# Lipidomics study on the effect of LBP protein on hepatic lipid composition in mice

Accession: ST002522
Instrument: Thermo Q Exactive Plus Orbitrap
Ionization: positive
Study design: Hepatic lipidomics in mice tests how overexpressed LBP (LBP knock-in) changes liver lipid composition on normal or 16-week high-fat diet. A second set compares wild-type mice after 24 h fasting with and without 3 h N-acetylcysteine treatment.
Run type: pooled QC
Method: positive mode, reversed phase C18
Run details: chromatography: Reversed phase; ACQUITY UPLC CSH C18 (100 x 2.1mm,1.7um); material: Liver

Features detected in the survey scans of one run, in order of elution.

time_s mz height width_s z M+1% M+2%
905 366.7452 2.0e6 10 2 46 -
905 366.9961 1.7e6 9 - - -
905 1014.8427 1.3e6 9 - - -
905 932.7648 1.3e6 8 1 42 -
905 935.8021 1.2e6 17 - - -
905 236.1863 1.2e6 10 - - -
905 367.0097 9.2e5 8 - - -
905 569.4547 8.3e5 17 - - -
906 980.7680 7.9e6 5 1 75 22
906 962.7711 4.4e6 9 1 63 -
906 617.5134 1.5e6 10 - - -
906 822.7515 1.4e6 7 - - -
906 523.4500 1.1e6 14 - - -
906 366.7591 9.8e5 14 - - -
907 938.7769 1.6e7 7 1 74 -
907 878.7217 1.2e7 11 1 61 -
907 248.1882 5.2e6 5 - - -
907 1076.8617 4.8e6 5 1 101 -
907 1062.8481 4.5e6 5 1 68 -
907 248.4391 3.7e6 5 - - -
907 928.7384 3.2e6 6 1 72 -
907 248.1964 2.9e6 5 - - -
907 997.7240 2.7e6 6 1 98 -
907 248.4471 2.0e6 6 - - -
907 223.6830 8.2e5 12 - - -
908 962.8205 6.3e6 5 - - -
908 834.7537 5.0e6 6 1 53 -
908 964.7893 4.1e6 16 1 78 -
908 808.7002 3.7e6 5 - - -
908 1042.7876 3.1e6 6 1 99 83
908 647.5021 2.5e6 7 - - -
908 892.6334 2.5e6 13 - - -
908 595.4717 1.7e6 6 - - -
908 909.7317 1.3e6 5 - - -
908 969.8263 1.0e6 20 - - -
910 848.7676 6.5e6 7 1 53 21
910 1026.8484 6.4e6 10 1 71 -
910 235.6842 4.1e6 10 - - -
910 235.9351 2.9e6 10 - - -
910 235.6918 2.6e6 10 - - -
910 467.4086 2.3e6 5 - - -
910 235.9424 1.8e6 14 - - -
910 491.4086 1.6e6 7 - - -
910 821.7382 1.6e6 7 - - -
910 285.2203 9.9e5 7 - - -
911 533.5255 1.6e7 5 1 32 -
911 1018.7840 1.2e7 9 1 87 -
911 834.7153 7.1e6 9 1 68 -
911 874.7830 7.0e6 18 1 68 -
911 860.7721 5.3e6 18 1 59 -
911 1012.8339 5.1e6 10 1 77 -
911 678.6746 4.2e6 6 1 67 -
911 800.7461 3.5e6 4 - - -
911 947.7090 3.0e6 16 1 83 -
911 216.6768 2.7e6 11 - - -
911 216.6834 1.7e6 21 - - -
911 493.4242 1.7e6 7 - - -
911 577.5172 1.5e6 33 - - -
911 216.9281 1.5e6 20 - - -
911 963.6815 1.1e6 14 - - -
911 216.9340 1.0e6 18 - - -
912 904.7370 1.0e7 19 1 62 -
912 1475.9912 5.0e6 11 1 89 67
912 1517.0163 4.4e6 11 1 110 52
912 798.6739 2.8e6 6 - - -
912 1500.9950 9.2e5 9 - - -
913 367.3352 1.1e6 4 - - -
914 1156.3408 1.6e7 4 - - -
914 1155.3251 7.3e6 4 - - -
914 625.5182 5.8e6 7 1 33 -
914 301.2247 5.2e6 8 - - -
914 1171.3373 4.0e6 7 - - -
914 1170.3427 3.2e6 4 - - -
914 986.8161 2.5e6 5 - - -
914 1169.3415 2.5e6 5 - - -
914 282.3245 2.0e6 4 - - -
914 282.5741 2.0e6 4 - - -
914 921.6893 1.7e6 7 1 82 -
915 900.8002 1.4e7 9 1 58 26
915 802.6899 1.3e7 8 1 61 -
915 821.6619 6.4e6 7 1 49 -
915 204.1732 5.0e6 9 - - -
915 519.4395 5.0e6 5 1 31 -
915 934.7462 3.9e6 5 1 72 -
915 960.7583 3.6e6 5 1 66 -
915 204.1793 3.4e6 8 - - -
915 871.6752 2.8e6 17 - - -
915 204.4240 2.7e6 8 - - -
915 858.7515 2.2e6 12 1 53 -
915 204.4300 1.8e6 4 - - -
915 913.6660 1.8e6 9 1 72 -
915 799.6793 1.7e6 10 - - -
915 837.6354 1.6e6 10 - - -
915 1499.9901 1.4e6 9 - - -
915 229.1873 1.2e6 7 - - -
915 282.5833 1.0e6 4 - - -
915 313.2728 8.7e5 45 - - -
916 930.7529 1.3e7 7 1 67 27
916 886.7866 1.1e7 8 1 69 -
916 873.7715 3.4e6 11 - - -
